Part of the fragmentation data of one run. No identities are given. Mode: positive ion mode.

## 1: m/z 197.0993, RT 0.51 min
1) (83.0481, 11)
2) (96.0424, 100)
3) (97.0436, 14)
4) (101.0593, 37)
5) (114.0334, 13)
6) (115.0381, 11)
7) (131.9498, 14)
8) (133.9468, 13)
9) (162.0381, 19)
10) (170.0463, 13)
11) (179.0824, 15)
12) (179.1158, 11)
13) (195.0571, 21)
14) (197.0975, 73)

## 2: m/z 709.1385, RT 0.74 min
1) (88.1125, 11)
2) (89.1143, 9)
3) (241.9651, 7)
4) (278.9868, 7)
5) (309.9577, 8)
6) (331.9546, 16)
7) (457.4777, 7)
8) (471.7911, 12)
9) (558.0104, 20)
10) (621.8684, 7)
11) (621.9755, 13)
12) (622.0279, 100)
13) (623.0200, 12)
14) (705.9938, 23)

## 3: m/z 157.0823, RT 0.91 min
1) (125.0051, 18)
2) (128.9501, 8)
3) (132.9996, 9)
4) (133.9592, 8)
5) (140.0714, 24)
6) (157.0837, 100)

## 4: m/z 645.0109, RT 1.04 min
1) (283.9310, 32)
2) (358.0246, 39)
3) (372.0211, 41)
4) (387.9405, 54)
5) (428.9507, 42)
6) (450.0063, 32)
7) (533.4454, 47)
8) (581.0201, 42)
9) (583.6556, 30)
10) (597.2018, 39)
11) (622.0496, 63)
12) (630.8955, 27)
13) (631.7787, 30)
14) (645.0086, 100)

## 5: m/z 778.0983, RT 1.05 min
1) (134.9992, 9)
2) (137.0281, 10)
3) (157.0834, 100)
4) (158.0841, 9)
5) (212.0880, 6)
6) (393.0778, 5)
7) (449.9579, 11)
8) (467.1017, 6)
9) (477.9658, 7)
10) (488.0758, 8)
11) (492.8640, 4)
12) (622.0180, 4)

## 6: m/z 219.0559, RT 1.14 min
1) (84.9583, 25)
2) (130.0487, 29)
3) (133.0193, 13)
4) (164.9970, 16)
5) (172.1390, 23)
6) (178.0084, 34)
7) (189.9653, 25)
8) (192.8915, 22)
9) (200.0868, 20)
10) (213.9765, 19)
11) (217.1034, 100)

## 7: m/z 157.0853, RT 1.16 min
1) (106.9929, 14)
2) (112.9903, 16)
3) (125.0039, 36)
4) (133.9841, 14)
5) (134.9670, 6)
6) (137.9617, 9)
7) (142.9557, 12)
8) (142.9859, 7)
9) (152.9986, 9)
10) (154.0417, 8)
11) (157.0829, 100)

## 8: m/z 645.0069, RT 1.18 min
1) (173.0507, 26)
2) (287.8445, 23)
3) (393.1658, 41)
4) (425.9065, 29)
5) (448.3947, 32)
6) (458.4671, 33)
7) (482.3525, 48)
8) (486.7827, 28)
9) (523.0189, 24)
10) (531.8830, 24)
11) (578.2429, 40)
12) (624.0359, 28)
13) (643.4734, 37)
14) (645.0118, 100)

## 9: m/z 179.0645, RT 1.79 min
1) (84.9617, 54)
2) (91.0530, 85)
3) (119.0500, 100)
4) (150.0099, 56)
5) (155.9756, 44)
6) (172.9488, 41)

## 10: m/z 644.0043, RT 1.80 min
1) (229.9846, 6)
2) (369.1844, 4)
3) (440.9310, 4)
4) (472.9015, 4)
5) (479.9669, 4)
6) (482.8292, 4)
7) (520.8049, 4)
8) (540.0051, 5)
9) (545.8947, 4)
10) (546.9987, 5)
11) (553.4247, 6)
12) (602.0178, 13)
13) (640.9392, 6)
14) (644.0134, 100)

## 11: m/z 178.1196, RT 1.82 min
1) (91.0581, 6)
2) (103.0395, 4)
3) (119.0336, 5)
4) (119.0482, 7)
5) (134.0525, 5)
6) (153.9565, 5)
7) (154.9333, 4)
8) (162.9797, 7)
9) (167.0228, 4)
10) (178.1223, 100)

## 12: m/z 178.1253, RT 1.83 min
1) (91.0556, 16)
2) (98.9834, 8)
3) (118.9256, 6)
4) (119.0498, 41)
5) (120.0520, 6)
6) (125.9625, 10)
7) (130.9748, 8)
8) (131.0018, 8)
9) (132.9711, 8)
10) (155.0557, 12)
11) (155.9750, 5)
12) (158.9562, 8)
13) (168.9811, 5)
14) (178.1228, 100)

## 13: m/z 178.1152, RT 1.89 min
1) (91.0536, 41)
2) (114.9716, 54)
3) (119.0488, 100)
4) (153.9523, 25)

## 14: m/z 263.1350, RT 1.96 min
1) (170.9654, 4)
2) (181.0832, 4)
3) (261.1323, 100)

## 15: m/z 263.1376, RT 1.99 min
1) (81.0682, 5)
2) (102.8880, 8)
3) (171.0932, 6)
4) (175.0786, 7)
5) (191.9970, 8)
6) (243.0594, 7)
7) (254.9996, 4)
8) (261.1323, 100)
9) (263.1370, 53)

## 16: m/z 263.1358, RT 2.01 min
1) (90.9713, 5)
2) (125.0954, 5)
3) (129.0740, 5)
4) (154.0937, 6)
5) (155.9777, 9)
6) (159.0441, 6)
7) (160.9026, 7)
8) (177.0002, 5)
9) (219.0847, 6)
10) (220.9965, 6)
11) (241.0919, 8)
12) (261.1330, 100)
13) (261.2137, 5)
14) (263.1356, 19)

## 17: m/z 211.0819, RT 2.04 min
1) (111.0804, 6)
2) (126.0644, 7)
3) (137.0464, 6)
4) (154.0613, 19)
5) (186.9319, 5)
6) (195.1240, 7)
7) (196.0566, 13)
8) (199.9881, 4)
9) (211.0845, 100)

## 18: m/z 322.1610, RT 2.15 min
1) (81.0327, 9)
2) (86.0977, 9)
3) (205.0673, 9)
4) (207.0622, 9)
5) (211.0740, 9)
6) (235.1340, 11)
7) (243.0576, 10)
8) (244.1496, 13)
9) (263.0995, 9)
10) (266.9482, 10)
11) (303.1416, 100)
12) (304.0116, 9)
13) (312.8391, 9)
14) (320.1552, 12)

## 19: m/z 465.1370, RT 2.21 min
1) (137.0251, 7)
2) (177.1183, 9)
3) (186.0920, 7)
4) (186.9229, 8)
5) (230.0798, 7)
6) (241.1020, 7)
7) (253.1105, 7)
8) (287.0969, 7)
9) (287.2746, 8)
10) (378.0147, 9)
11) (425.2304, 7)
12) (439.5347, 6)
13) (462.2072, 7)
14) (465.1376, 100)

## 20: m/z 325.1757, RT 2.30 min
1) (81.0705, 4)
2) (123.0798, 4)
3) (129.0528, 4)
4) (133.0841, 6)
5) (135.0435, 6)
6) (184.0772, 5)
7) (207.1172, 15)
8) (225.1210, 7)
9) (228.9969, 4)
10) (244.0398, 4)
11) (247.8947, 4)
12) (320.1766, 5)
13) (323.1752, 6)
14) (325.1765, 100)

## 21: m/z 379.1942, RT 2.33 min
1) (159.9756, 9)
2) (163.1280, 6)
3) (213.1659, 6)
4) (219.1102, 9)
5) (231.0841, 6)
6) (243.0624, 6)
7) (269.0559, 8)
8) (271.0769, 7)
9) (271.1396, 6)
10) (299.1410, 8)
11) (335.1038, 6)
12) (341.0687, 9)
13) (344.0766, 6)
14) (379.1962, 100)

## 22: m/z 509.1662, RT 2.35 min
1) (171.0661, 8)
2) (178.0845, 8)
3) (190.9980, 7)
4) (209.0120, 7)
5) (239.0860, 11)
6) (306.0605, 7)
7) (313.0339, 7)
8) (340.8453, 9)
9) (365.1370, 8)
10) (424.0638, 8)
11) (456.1251, 13)
12) (465.1621, 7)
13) (480.2384, 8)
14) (509.1641, 100)

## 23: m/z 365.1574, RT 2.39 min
1) (99.0415, 5)
2) (145.0630, 4)
3) (159.8023, 4)
4) (165.1049, 6)
5) (198.9774, 4)
6) (200.9588, 6)
7) (216.0837, 5)
8) (218.0879, 5)
9) (231.0869, 4)
10) (259.0873, 7)
11) (347.1519, 6)
12) (363.1613, 100)
13) (363.2018, 9)
14) (365.1566, 44)

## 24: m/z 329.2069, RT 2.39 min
1) (87.0450, 3)
2) (89.0594, 75)
3) (90.0654, 9)
4) (107.0712, 4)
5) (133.0855, 86)
6) (134.0898, 9)
7) (151.0929, 4)
8) (177.1116, 29)
9) (178.1247, 4)
10) (221.1363, 15)
11) (222.1442, 4)
12) (239.1485, 9)
13) (283.1749, 9)
14) (327.2012, 100)

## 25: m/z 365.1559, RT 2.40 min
1) (188.0648, 3)
2) (214.0437, 3)
3) (223.0966, 3)
4) (241.0869, 3)
5) (305.1592, 5)
6) (339.2136, 3)
7) (343.3240, 4)
8) (345.1436, 3)
9) (363.1627, 84)
10) (365.1580, 100)

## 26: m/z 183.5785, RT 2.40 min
1) (97.9678, 46)
2) (98.9744, 25)
3) (100.9888, 20)
4) (125.9621, 14)
5) (126.0449, 24)
6) (132.9596, 20)
7) (139.0499, 17)
8) (141.9581, 45)
9) (159.9703, 69)
10) (161.0642, 100)
11) (177.0718, 28)
12) (177.9788, 13)
13) (181.0376, 15)

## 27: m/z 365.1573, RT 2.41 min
1) (305.1589, 11)
2) (363.1615, 100)
3) (365.1571, 24)

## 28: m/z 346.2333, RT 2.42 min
1) (89.0598, 61)
2) (133.0857, 51)
3) (134.0875, 5)
4) (177.1116, 23)
5) (178.1166, 4)
6) (221.1375, 6)
7) (239.1494, 5)
8) (327.2018, 100)
9) (328.2041, 34)
10) (329.2048, 7)
11) (344.2279, 8)

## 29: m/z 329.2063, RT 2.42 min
1) (87.0444, 5)
2) (89.0596, 87)
3) (90.0637, 4)
4) (133.0854, 100)
5) (134.0897, 9)
6) (177.1117, 42)
7) (178.1163, 4)
8) (221.1366, 8)
9) (239.1473, 6)
10) (283.1713, 5)
11) (327.2010, 85)
12) (329.2021, 5)

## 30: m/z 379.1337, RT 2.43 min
1) (122.0616, 12)
2) (145.0240, 10)
3) (159.0358, 11)
4) (251.0756, 11)
5) (255.0846, 10)
6) (277.0967, 17)
7) (285.0156, 11)
8) (291.1171, 10)
9) (318.0883, 10)
10) (319.1320, 19)
11) (361.1207, 13)
12) (363.1241, 11)
13) (377.1431, 81)
14) (379.1317, 100)

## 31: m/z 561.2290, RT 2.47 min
1) (128.0681, 11)
2) (195.0571, 12)
3) (207.0505, 12)
4) (264.8846, 14)
5) (352.3404, 13)
6) (420.2177, 11)
7) (458.0084, 12)
8) (467.0595, 15)
9) (468.2635, 11)
10) (481.2591, 77)
11) (482.2748, 36)
12) (543.2214, 34)
13) (558.2787, 12)
14) (561.2230, 100)

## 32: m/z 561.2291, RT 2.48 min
1) (190.0831, 7)
2) (233.1023, 6)
3) (254.0762, 8)
4) (393.2153, 10)
5) (438.1908, 7)
6) (438.2404, 8)
7) (447.2360, 8)
8) (478.1985, 7)
9) (481.2575, 23)
10) (511.2680, 8)
11) (544.2075, 8)
12) (545.1791, 12)
13) (557.2283, 7)
14) (561.2271, 100)

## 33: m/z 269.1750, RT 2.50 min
1) (121.1009, 9)
2) (135.0819, 8)
3) (137.0628, 12)
4) (149.1022, 8)
5) (159.0903, 8)
6) (160.1244, 8)
7) (204.1484, 10)
8) (205.1553, 11)
9) (212.0615, 8)
10) (215.1437, 10)
11) (246.9554, 8)
12) (251.0820, 8)
13) (267.1397, 8)
14) (269.1710, 100)

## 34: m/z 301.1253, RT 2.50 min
1) (111.0428, 6)
2) (136.0777, 5)
3) (138.0914, 7)
4) (153.0945, 7)
5) (197.1031, 8)
6) (206.0284, 6)
7) (223.0686, 9)
8) (225.0810, 8)
9) (239.0980, 7)
10) (243.0730, 6)
11) (243.1234, 6)
12) (271.9402, 5)
13) (299.1343, 7)
14) (301.1290, 100)

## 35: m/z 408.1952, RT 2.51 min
1) (144.0769, 14)
2) (228.9327, 13)
3) (250.9406, 12)
4) (260.0623, 13)
5) (273.1080, 11)
6) (297.0746, 17)
7) (300.1351, 11)
8) (305.1601, 11)
9) (343.1336, 11)
10) (363.1620, 29)
11) (397.1563, 12)
12) (406.1380, 11)
13) (406.6743, 11)
14) (408.1920, 100)

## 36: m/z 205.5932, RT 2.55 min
1) (93.0583, 19)
2) (108.0416, 17)
3) (117.0356, 21)
4) (119.0504, 32)
5) (126.0404, 19)
6) (128.9336, 16)
7) (136.0893, 19)
8) (139.0523, 75)
9) (147.0253, 21)
10) (161.0663, 61)
11) (163.0239, 20)
12) (181.0352, 17)
13) (182.0119, 16)
14) (183.0792, 100)

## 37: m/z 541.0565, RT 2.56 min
1) (156.0111, 51)
2) (157.0137, 4)
3) (271.0312, 100)
4) (272.0356, 12)
5) (273.0294, 10)

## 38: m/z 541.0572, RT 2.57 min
1) (156.0111, 44)
2) (157.0170, 4)
3) (271.0309, 100)
4) (272.0352, 14)
5) (273.0276, 8)

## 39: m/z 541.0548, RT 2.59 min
1) (156.0105, 72)
2) (157.0175, 10)
3) (158.0140, 6)
4) (193.1019, 6)
5) (209.9671, 6)
6) (269.1305, 6)
7) (270.9745, 6)
8) (270.9959, 8)
9) (271.0303, 100)
10) (272.0371, 17)
11) (273.0271, 7)
12) (273.0788, 9)
13) (297.0087, 7)
14) (512.0688, 5)

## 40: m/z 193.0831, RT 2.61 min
1) (81.0287, 7)
2) (125.0515, 11)
3) (142.9739, 8)
4) (148.0814, 5)
5) (148.1136, 8)
6) (169.8197, 6)
7) (170.9118, 7)
8) (193.0814, 100)

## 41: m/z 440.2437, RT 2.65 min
1) (437.2353, 85)
2) (438.2388, 100)
3) (440.2436, 4)

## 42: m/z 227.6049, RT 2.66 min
1) (118.9427, 12)
2) (139.0532, 30)
3) (141.0243, 10)
4) (142.9648, 11)
5) (152.0632, 10)
6) (163.0301, 17)
7) (174.0719, 11)
8) (183.0805, 35)
9) (184.9693, 11)
10) (189.0410, 22)
11) (199.0370, 10)
12) (205.0915, 100)
13) (206.0938, 16)
14) (207.0516, 34)

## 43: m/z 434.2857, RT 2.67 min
1) (89.0595, 26)
2) (133.0859, 37)
3) (177.1122, 16)
4) (221.1382, 6)
5) (371.2255, 3)
6) (415.2533, 100)
7) (416.2559, 23)
8) (417.2627, 6)
9) (432.2802, 27)

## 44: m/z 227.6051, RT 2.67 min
1) (121.0651, 25)
2) (126.0433, 58)
3) (138.0900, 28)
4) (143.9752, 26)
5) (161.0677, 97)
6) (163.9423, 27)
7) (167.9190, 23)
8) (181.1236, 30)
9) (184.0722, 25)
10) (186.9539, 31)
11) (205.0944, 100)
12) (207.0507, 65)
13) (210.1307, 32)
14) (212.2482, 32)

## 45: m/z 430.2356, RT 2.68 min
1) (89.0599, 34)
2) (103.0400, 5)
3) (133.0857, 35)
4) (177.1115, 17)
5) (371.2240, 3)
6) (415.2537, 100)
7) (416.2590, 15)

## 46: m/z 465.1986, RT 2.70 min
1) (89.0593, 5)
2) (104.9555, 6)
3) (131.0700, 4)
4) (157.0546, 5)
5) (163.1459, 5)
6) (179.0362, 5)
7) (183.9873, 6)
8) (265.2221, 5)
9) (273.0679, 4)
10) (295.1776, 4)
11) (319.0145, 5)
12) (353.3430, 6)
13) (407.1977, 22)
14) (465.1953, 100)

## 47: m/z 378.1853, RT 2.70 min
1) (86.0939, 63)
2) (148.1133, 47)
3) (153.0047, 46)
4) (177.1212, 56)
5) (180.9939, 46)
6) (235.1247, 56)
7) (241.0410, 42)
8) (299.1095, 100)
9) (322.1733, 42)
10) (343.8450, 42)
11) (359.1228, 60)
12) (362.1554, 44)
13) (370.1292, 53)
14) (376.1860, 44)

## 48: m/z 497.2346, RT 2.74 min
1) (166.0961, 4)
2) (261.1217, 3)
3) (322.1212, 3)
4) (335.1549, 3)
5) (367.1391, 4)
6) (431.2934, 3)
7) (441.8379, 3)
8) (450.3044, 3)
9) (452.2073, 3)
10) (479.6895, 3)
11) (495.1743, 3)
12) (495.2455, 66)
13) (495.2927, 7)
14) (497.2349, 100)

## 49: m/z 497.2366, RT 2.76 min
1) (155.8212, 2)
2) (180.0650, 2)
3) (214.0708, 2)
4) (249.1253, 2)
5) (255.0883, 2)
6) (293.9320, 2)
7) (344.0268, 2)
8) (360.0390, 3)
9) (392.9098, 2)
10) (398.9708, 2)
11) (421.2320, 2)
12) (455.2882, 2)
13) (495.2404, 42)
14) (497.2354, 100)

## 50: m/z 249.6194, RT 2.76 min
1) (124.0901, 21)
2) (147.1190, 13)
3) (155.9827, 13)
4) (161.0654, 42)
5) (163.0260, 33)
6) (171.0227, 14)
7) (183.0741, 13)
8) (189.0415, 50)
9) (205.0903, 90)
10) (207.0566, 25)
11) (207.1010, 13)
12) (227.1054, 100)
13) (233.0684, 44)
14) (240.1104, 16)

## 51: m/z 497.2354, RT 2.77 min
1) (437.2341, 12)
2) (438.2392, 3)
3) (495.2398, 100)
4) (497.2378, 21)

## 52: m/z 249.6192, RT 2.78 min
1) (76.8940, 24)
2) (129.0924, 23)
3) (139.0535, 24)
4) (145.0217, 26)
5) (182.0706, 17)
6) (182.0913, 24)
7) (183.0281, 28)
8) (190.0587, 15)
9) (221.0901, 18)
10) (227.1055, 100)
11) (230.1163, 16)
12) (233.0734, 32)
13) (243.0023, 14)
14) (248.0564, 15)

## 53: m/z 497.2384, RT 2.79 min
1) (437.2384, 12)
2) (495.2415, 100)
3) (497.2390, 9)

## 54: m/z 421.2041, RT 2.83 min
1) (176.1096, 11)
2) (205.0159, 9)
3) (213.9915, 9)
4) (214.1068, 10)
5) (216.9153, 11)
6) (219.0909, 9)
7) (244.1381, 9)
8) (271.0310, 9)
9) (295.0365, 9)
10) (352.0891, 11)
11) (355.0719, 9)
12) (375.0075, 8)
13) (379.0094, 15)
14) (421.2078, 100)

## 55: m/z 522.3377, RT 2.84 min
1) (87.0437, 4)
2) (89.0595, 45)
3) (133.0856, 47)
4) (134.0886, 3)
5) (177.1121, 22)
6) (221.1391, 6)
7) (265.1610, 5)
8) (503.3065, 100)
9) (504.3098, 25)
10) (505.3094, 7)
11) (520.3333, 87)
12) (522.3372, 5)

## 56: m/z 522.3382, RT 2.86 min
1) (87.0434, 3)
2) (89.0594, 46)
3) (131.0720, 4)
4) (133.0857, 49)
5) (134.0890, 4)
6) (177.1125, 22)
7) (178.1147, 3)
8) (221.1375, 8)
9) (265.1637, 5)
10) (503.3060, 100)
11) (504.3084, 23)
12) (505.3099, 5)
13) (520.3331, 98)
14) (522.3382, 5)

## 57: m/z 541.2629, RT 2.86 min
1) (481.2627, 10)
2) (482.2659, 4)
3) (539.2664, 100)
4) (541.2621, 48)

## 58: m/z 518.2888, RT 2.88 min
1) (87.0428, 6)
2) (89.0596, 41)
3) (103.0402, 6)
4) (107.0708, 3)
5) (131.0683, 4)
6) (133.0856, 40)
7) (177.1129, 15)
8) (221.1369, 9)
9) (265.1639, 5)
10) (309.1909, 4)
11) (459.2728, 4)
12) (503.3063, 100)
13) (504.3104, 11)

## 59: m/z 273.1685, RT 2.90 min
1) (77.0386, 7)
2) (80.0577, 7)
3) (81.0696, 7)
4) (111.0350, 6)
5) (118.0007, 7)
6) (137.0970, 6)
7) (149.0288, 11)
8) (159.0700, 7)
9) (193.0481, 6)
10) (200.1088, 8)
11) (211.0633, 6)
12) (216.9154, 9)
13) (245.0078, 7)
14) (273.1700, 100)

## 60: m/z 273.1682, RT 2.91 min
1) (89.0577, 16)
2) (110.9726, 8)
3) (111.0745, 11)
4) (113.0609, 14)
5) (149.0910, 8)
6) (156.0108, 7)
7) (156.9796, 8)
8) (186.9838, 9)
9) (230.0330, 16)
10) (230.1241, 9)
11) (241.0504, 10)
12) (250.0287, 9)
13) (254.2453, 8)
14) (273.1677, 100)

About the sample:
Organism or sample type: Homo sapiens
MS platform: maXis
Study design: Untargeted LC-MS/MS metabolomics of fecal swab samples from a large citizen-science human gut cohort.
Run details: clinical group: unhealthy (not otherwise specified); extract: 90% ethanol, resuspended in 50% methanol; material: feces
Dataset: AmericanGut3K dataset
Keywords: Fecal
